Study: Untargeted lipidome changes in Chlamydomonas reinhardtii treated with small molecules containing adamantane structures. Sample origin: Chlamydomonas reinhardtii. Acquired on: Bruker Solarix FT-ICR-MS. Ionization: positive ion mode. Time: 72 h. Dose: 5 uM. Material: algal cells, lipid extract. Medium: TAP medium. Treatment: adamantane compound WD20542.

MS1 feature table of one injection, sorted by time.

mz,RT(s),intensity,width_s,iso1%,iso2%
1940.693,2628,4.7e6,10,-,-
1928.142,2628,4.3e6,19,-,-
1944.926,2629,2.9e6,8,-,-
1924.022,2630,2.9e6,10,-,-
647.011,2634,2.0e6,5,-,-
1923.997,2636,3.0e6,10,-,-
1940.666,2637,4.5e6,10,-,-
1944.888,2637,2.9e6,17,-,-
645.829,2651,2.9e6,4,-,-
646.295,2651,2.2e6,5,-,-
645.364,2651,2.2e6,5,-,-
646.262,2653,2.3e6,4,-,-
1936.520,2654,5.6e6,29,-,-
1940.715,2654,4.5e6,29,-,-
645.310,2654,1.9e6,5,-,-
1932.343,2655,5.2e6,29,-,-
646.180,2658,1.9e6,3,-,-
645.804,2660,2.7e6,6,-,-
1924.055,2660,2.9e6,35,-,-
645.338,2661,2.1e6,5,-,-
646.294,2661,1.9e6,3,-,-
645.367,2661,1.8e6,3,-,-
645.831,2664,2.8e6,5,-,-
646.298,2664,2.2e6,4,-,-
645.366,2664,2.1e6,5,-,-
645.857,2666,1.7e6,5,-,-
645.777,2670,1.9e6,3,-,-
645.731,2672,2.3e6,3,-,-
646.195,2672,1.7e6,7,-,-
645.759,2672,2.3e6,5,-,-
1928.175,2673,4.2e6,6,-,-
645.817,2673,2.0e6,3,-,-
1932.349,2674,5.1e6,9,-,-
646.029,2682,2.4e6,5,-,-
646.204,2688,3.0e6,5,-,-
1932.345,2690,5.1e6,10,-,-
1928.188,2690,4.3e6,47,-,-
646.145,2690,2.5e6,5,88,-
1940.738,2690,4.7e6,38,-,-
646.089,2692,2.1e6,3,-,-
1924.081,2696,3.0e6,21,-,-
646.041,2701,2.3e6,3,-,-
663.419,2703,1.8e6,86,-,-
1928.226,2705,4.3e6,44,-,-
1944.958,2706,2.9e6,29,-,-
645.554,2708,2.0e6,5,-,-
646.484,2710,2.2e6,5,-,-
645.990,2712,2.4e6,3,-,-
646.125,2715,2.6e6,5,-,-
646.113,2720,2.5e6,5,-,-
1924.097,2722,2.9e6,16,-,-
1944.968,2723,2.7e6,7,-,-
1936.549,2724,5.8e6,63,-,-
1940.767,2724,4.6e6,16,-,-
1932.396,2724,5.0e6,16,-,-
646.514,2730,1.8e6,2,-,-
646.465,2732,2.2e6,4,-,-
1932.382,2737,5.1e6,19,-,-
1940.755,2738,4.4e6,5,-,-
1936.557,2742,5.6e6,19,-,-
1944.966,2744,2.8e6,27,-,-
1928.223,2745,4.2e6,19,-,-
1924.055,2749,2.9e6,4,-,-
645.560,2749,2.0e6,5,-,-
646.691,2755,1.9e6,3,-,-
1932.419,2756,5.1e6,13,-,-
1940.788,2760,4.5e6,13,-,-
646.205,2760,2.9e6,4,-,-
645.743,2760,2.1e6,5,-,-
646.231,2762,2.4e6,5,-,-
1936.596,2763,5.6e6,13,-,-
1936.571,2767,5.7e6,7,-,-
1932.395,2767,5.2e6,7,-,-
1928.252,2767,4.4e6,26,-,-
646.639,2767,2.1e6,7,-,-
1924.105,2768,3.0e6,19,-,-
646.266,2785,1.9e6,2,-,-
1940.784,2787,4.8e6,18,-,-
646.162,2787,2.8e6,8,-,-
1932.415,2789,5.1e6,18,-,-
1944.990,2789,2.9e6,10,-,-
1936.626,2791,5.6e6,23,-,-
1940.830,2793,4.6e6,40,-,-
1924.152,2793,3.0e6,25,-,-
646.385,2799,2.2e6,5,-,-
646.037,2805,2.7e6,5,-,-
645.571,2805,2.2e6,4,-,-
646.502,2805,2.1e6,7,-,-
1945.043,2809,2.8e6,41,-,-
646.044,2810,2.0e6,17,-,-
646.004,2811,2.5e6,3,56,-
646.065,2815,2.5e6,5,-,-
646.528,2815,1.9e6,5,-,-
646.000,2816,2.6e6,3,-,-
645.517,2818,2.1e6,4,-,-
1932.476,2819,5.1e6,17,-,-
1928.307,2821,4.3e6,40,-,-
645.845,2828,2.8e6,6,-,-
1945.062,2831,2.9e6,7,-,-
1940.852,2835,4.6e6,7,-,-
1936.649,2835,5.6e6,31,-,-
1932.484,2836,5.1e6,7,-,-
1928.314,2837,4.2e6,13,-,-
1924.179,2839,3.0e6,31,-,-
1932.448,2839,4.9e6,5,-,-
1945.026,2839,2.7e6,5,-,-
646.024,2840,2.9e6,7,-,-
1940.816,2843,4.5e6,5,-,-
645.999,2845,2.4e6,5,-,-
645.487,2847,2.2e6,3,-,-
1924.153,2849,2.8e6,12,-,-
646.025,2851,1.9e6,4,-,-
1936.635,2851,5.5e6,17,-,-
1928.305,2853,4.3e6,17,-,-
1945.029,2853,3.0e6,14,-,-
1932.461,2857,5.2e6,17,-,-
1945.068,2863,2.9e6,5,-,-
1932.503,2866,5.1e6,23,-,-
1928.353,2866,4.2e6,16,-,-
1924.193,2866,2.9e6,17,-,-
645.466,2867,1.8e6,4,-,-
646.368,2879,2.1e6,5,-,-
645.986,2881,1.8e6,11,-,-
645.965,2881,1.9e6,7,-,-
646.436,2882,1.9e6,6,-,-
645.505,2882,1.8e6,4,-,-
1928.330,2883,4.2e6,6,-,-
1945.062,2885,2.8e6,6,-,-
646.482,2885,1.7e6,5,-,-
1936.677,2886,5.5e6,23,-,-
646.063,2886,1.8e6,6,-,-
1945.049,2895,2.8e6,21,-,-
1940.840,2898,4.6e6,21,-,-
1936.644,2903,5.6e6,21,-,-
646.558,2905,1.7e6,5,-,-
1924.180,2906,3.0e6,21,-,-
646.061,2911,2.6e6,3,-,-
1932.423,2912,5.0e6,6,-,-
1944.993,2912,2.9e6,21,-,-
645.508,2912,2.1e6,9,120,-
646.438,2912,2.0e6,7,45,-
645.540,2913,1.9e6,6,-,-
646.471,2913,1.8e6,8,-,-
646.414,2914,2.0e6,6,-,-
764.602,2914,1.9e6,3,-,-
1936.596,2917,5.6e6,17,-,-
646.046,2917,2.4e6,4,-,-
646.434,2920,2.2e6,3,-,-
1932.414,2924,5.0e6,19,-,-
1924.098,2924,2.9e6,19,-,-
1944.949,2926,2.9e6,34,-,-
645.951,2926,2.8e6,6,-,-
1932.388,2928,5.1e6,15,-,-
1936.564,2929,5.7e6,19,-,-
1940.755,2929,4.7e6,15,-,-
1928.233,2929,4.2e6,15,-,-
645.403,2929,2.0e6,7,-,-
645.389,2940,1.9e6,5,45,-
1936.528,2945,5.7e6,14,-,-
1924.063,2945,3.0e6,14,-,-
1940.719,2946,4.5e6,14,-,-
1932.355,2950,5.0e6,14,-,-
646.531,2950,2.1e6,6,-,-
1928.201,2955,4.3e6,14,-,-
646.005,2956,2.6e6,9,-,-
646.469,2958,1.9e6,6,-,-
1936.607,2959,5.6e6,7,-,-
1945.008,2959,2.8e6,7,-,-
1932.434,2960,5.2e6,7,-,-
646.053,2962,2.6e6,4,-,-
646.482,2963,2.1e6,7,-,-
1932.380,2967,5.1e6,21,-,-
646.006,2968,2.9e6,7,-,-
645.543,2968,2.2e6,7,-,-
646.470,2968,2.2e6,6,-,-
1940.745,2969,4.5e6,21,-,-
1928.225,2970,4.2e6,21,-,-
646.026,2970,1.9e6,4,-,-
1944.954,2982,2.8e6,21,-,-
645.727,2985,1.8e6,3,-,-
646.140,2986,2.0e6,7,-,-
646.604,2986,1.9e6,9,-,-
645.672,2986,1.7e6,7,-,-
645.659,2991,2.0e6,3,-,-
1924.046,2992,3.0e6,20,-,-
1932.334,2994,5.2e6,25,-,-
645.660,3002,1.8e6,7,-,-
1928.205,3004,4.2e6,16,-,-
1940.722,3006,4.5e6,16,-,-
1936.531,3008,5.5e6,16,-,-
646.590,3008,1.8e6,7,-,-
1928.164,3013,4.3e6,7,-,-
1932.318,3014,5.0e6,7,-,-
1944.931,3015,2.9e6,16,-,-
1936.562,3020,5.6e6,4,-,-
1928.232,3020,4.2e6,4,-,-
1932.388,3022,4.9e6,4,-,-
1924.098,3022,2.9e6,4,-,-
1924.058,3028,2.9e6,6,-,-
1932.378,3036,5.0e6,9,-,-
1940.740,3036,4.6e6,19,-,-
1944.955,3036,2.9e6,9,-,-
1932.403,3040,4.9e6,5,-,-
1944.979,3040,2.7e6,5,-,-
645.949,3040,1.9e6,5,-,-
1936.545,3046,5.5e6,9,-,-
1944.938,3046,2.9e6,7,-,-
1924.082,3046,2.8e6,11,-,-
646.033,3050,2.3e6,5,-,-
646.006,3053,1.8e6,7,-,-
1924.105,3057,3.0e6,13,-,-
1936.575,3058,5.5e6,14,-,-
1944.985,3060,3.0e6,7,-,-
1940.775,3064,4.5e6,7,-,-
1928.251,3065,4.1e6,7,-,-
1936.555,3071,5.5e6,15,-,-
1940.748,3073,4.5e6,15,-,-
1924.083,3073,2.9e6,15,-,-
646.223,3076,1.9e6,4,-,-
722.461,3079,2.0e6,21,-,-
646.174,3080,1.8e6,5,-,-
645.244,3080,1.8e6,3,-,-
1944.936,3081,3.0e6,11,-,-
1928.198,3082,4.3e6,7,-,-
634.418,3084,1.7e6,11,-,-
645.843,3085,2.7e6,3,-,-
766.484,3086,1.9e6,25,-,-
1940.736,3091,4.6e6,39,-,-
1944.954,3092,2.9e6,47,-,-
646.154,3094,2.2e6,4,-,-
645.745,3096,2.4e6,5,-,-
646.211,3096,1.9e6,5,-,-
645.280,3096,1.8e6,5,-,-
1928.216,3097,4.3e6,43,-,-
645.751,3101,2.6e6,6,-,-
645.287,3101,1.8e6,7,-,-
784.438,3103,1.9e6,3,-,-
1936.543,3105,5.6e6,39,-,-
646.223,3105,1.8e6,7,-,-
645.777,3106,2.1e6,8,-,-
1944.941,3113,2.8e6,21,-,-
1932.362,3119,4.9e6,19,-,-
1928.204,3120,4.2e6,19,-,-
1936.536,3121,5.5e6,21,-,-
1924.073,3127,2.8e6,13,-,-
645.805,3130,2.4e6,7,-,-
645.882,3135,2.4e6,7,-,-
646.318,3137,1.8e6,5,-,-
1944.956,3141,3.0e6,33,-,-
645.856,3141,2.2e6,8,-,-
645.933,3145,2.6e6,5,-,-
646.238,3153,2.1e6,7,-,-
645.307,3153,2.1e6,10,-,-
1932.375,3154,5.0e6,35,-,-
645.752,3155,2.1e6,5,-,-
1928.216,3159,4.3e6,35,-,-
645.813,3160,2.1e6,7,-,-
645.745,3163,3.0e6,5,-,-
1940.741,3165,4.6e6,38,-,-
645.710,3171,2.0e6,3,-,-
1924.073,3172,3.0e6,38,-,-
764.202,3172,2.0e6,5,-,-
1940.769,3173,4.6e6,11,-,-
1936.573,3177,5.6e6,13,-,-
1932.404,3177,5.0e6,17,-,-
1944.993,3181,2.9e6,13,-,-
1928.249,3181,4.3e6,16,-,-
645.739,3182,2.6e6,4,-,-
646.204,3182,1.9e6,5,-,-
1924.104,3183,2.9e6,21,-,-
1940.780,3185,4.6e6,10,-,-
1936.593,3186,5.4e6,9,-,-
1936.537,3192,5.6e6,4,-,-
1940.733,3193,4.7e6,4,-,-
645.382,3194,2.3e6,5,46,-
1924.117,3196,2.9e6,3,-,-
645.792,3199,2.7e6,5,-,-
645.781,3200,2.0e6,4,-,-
645.718,3201,2.6e6,5,-,-
645.361,3205,2.1e6,3,-,-
646.292,3205,2.1e6,6,-,-
645.762,3206,2.8e6,4,-,-
1932.427,3210,5.2e6,38,-,-
645.725,3210,2.3e6,4,-,-
646.250,3213,1.8e6,3,-,-
764.337,3214,1.8e6,7,-,-
1928.266,3216,4.2e6,37,-,-
645.813,3217,2.3e6,5,-,-
645.326,3220,2.1e6,7,-,-
645.789,3222,2.8e6,13,-,-
646.256,3222,2.3e6,8,-,-
1945.014,3222,2.8e6,25,-,-
1940.803,3224,4.6e6,26,-,-
1924.128,3225,3.1e6,40,-,-
645.346,3229,1.8e6,7,-,-
645.835,3230,2.2e6,3,-,-
645.369,3230,1.7e6,9,-,-
1924.085,3232,3.0e6,7,-,-
645.792,3233,2.9e6,7,-,-
1928.226,3234,4.1e6,7,-,-
1944.994,3236,2.8e6,13,-,-
646.383,3238,2.1e6,3,-,-
1932.462,3240,4.9e6,5,-,-
1936.636,3246,5.5e6,14,-,-
1945.019,3246,2.8e6,13,-,-
645.945,3247,2.7e6,5,-,-
1945.047,3247,2.7e6,6,-,-
646.407,3248,1.8e6,6,-,-
1936.609,3249,5.6e6,9,-,-
646.050,3250,1.8e6,3,-,-
1924.135,3251,2.8e6,9,-,-
1932.436,3253,5.1e6,13,-,-
646.121,3256,2.5e6,8,-,-
645.657,3256,2.0e6,7,-,-
646.170,3260,2.1e6,7,-,-
1924.119,3262,3.0e6,27,-,-
646.597,3262,1.9e6,5,-,-
1936.590,3265,5.6e6,27,-,-
1932.415,3265,5.1e6,27,-,-
1928.258,3270,4.4e6,27,-,-
1940.784,3278,4.6e6,27,-,-
1928.230,3284,4.2e6,7,-,-
646.531,3284,2.3e6,3,-,-
1936.575,3285,5.6e6,16,-,-
1944.980,3286,2.8e6,16,-,-
1924.090,3286,2.8e6,7,-,-
645.925,3290,2.8e6,5,-,-
645.459,3290,2.1e6,5,-,-
646.434,3294,2.3e6,5,-,-
1940.773,3298,4.5e6,11,-,-
1924.065,3303,2.9e6,27,-,-
1936.537,3304,5.6e6,27,-,-
1932.362,3304,5.1e6,27,-,-
647.012,3305,1.9e6,4,-,-
1936.492,3306,5.8e6,9,-,-
1932.317,3308,5.2e6,9,-,-
765.376,3309,1.7e6,3,-,-
1940.684,3311,4.5e6,9,-,-
1944.896,3312,3.0e6,9,-,-
646.583,3315,2.6e6,2,60,-
646.612,3316,1.8e6,5,-,-
647.001,3316,2.0e6,5,-,-
646.534,3317,2.6e6,6,-,-
1944.941,3320,2.9e6,27,-,-
646.975,3321,1.9e6,7,-,-
1924.041,3326,2.9e6,6,-,-
646.893,3330,2.2e6,4,-,-
1928.201,3332,4.2e6,18,-,-
1932.359,3334,5.2e6,18,-,-
1924.057,3340,2.9e6,20,-,-
646.487,3340,1.7e6,8,-,-
1944.935,3341,2.9e6,21,-,-
765.384,3344,1.7e6,3,-,-
1936.531,3346,5.6e6,21,-,-
1932.322,3350,5.0e6,8,-,-
1924.020,3352,2.8e6,5,-,-
646.797,3356,1.9e6,5,-,-
1940.660,3356,4.4e6,3,-,-
1936.466,3357,5.7e6,3,-,-
646.404,3364,2.2e6,4,-,-
1940.679,3366,4.5e6,14,-,-
646.336,3367,2.4e6,3,-,-
1928.157,3368,4.2e6,14,-,-
1944.889,3368,2.8e6,14,-,-
1924.018,3369,3.0e6,14,-,-
646.412,3370,2.3e6,3,-,-
1936.486,3372,5.6e6,14,-,-
1932.309,3372,5.1e6,17,-,-
645.942,3377,2.0e6,7,-,-
646.370,3381,2.6e6,7,-,-
645.903,3381,2.0e6,6,-,-
646.834,3381,1.9e6,7,-,-
646.332,3383,1.9e6,6,-,-
1944.861,3391,3.0e6,13,-,-
1928.149,3394,4.3e6,34,-,-
1924.010,3395,3.1e6,34,-,-
646.365,3401,2.0e6,5,-,-
646.759,3403,2.1e6,4,-,-
1936.478,3406,5.7e6,34,-,-
1944.886,3406,2.9e6,23,-,-
1932.310,3407,5.1e6,28,-,-
1940.669,3411,4.6e6,34,-,-
1932.271,3415,5.2e6,5,-,-
646.446,3415,2.5e6,5,-,-
1928.145,3421,4.2e6,14,-,-
1944.870,3421,2.9e6,19,-,-
646.528,3425,2.3e6,5,-,-
1936.474,3426,5.6e6,23,-,-
646.423,3430,2.8e6,4,-,-
645.960,3430,2.2e6,4,-,-
646.892,3430,2.1e6,3,-,-
1940.666,3431,4.5e6,23,-,-
646.248,3435,1.7e6,5,-,-
646.227,3435,2.5e6,5,-,-
645.761,3435,1.8e6,5,-,-
1932.302,3436,5.0e6,23,-,-
1944.880,3437,2.8e6,6,-,-
646.702,3437,1.9e6,10,-,-
1932.332,3443,5.2e6,5,-,-
1924.017,3443,3.0e6,35,-,-
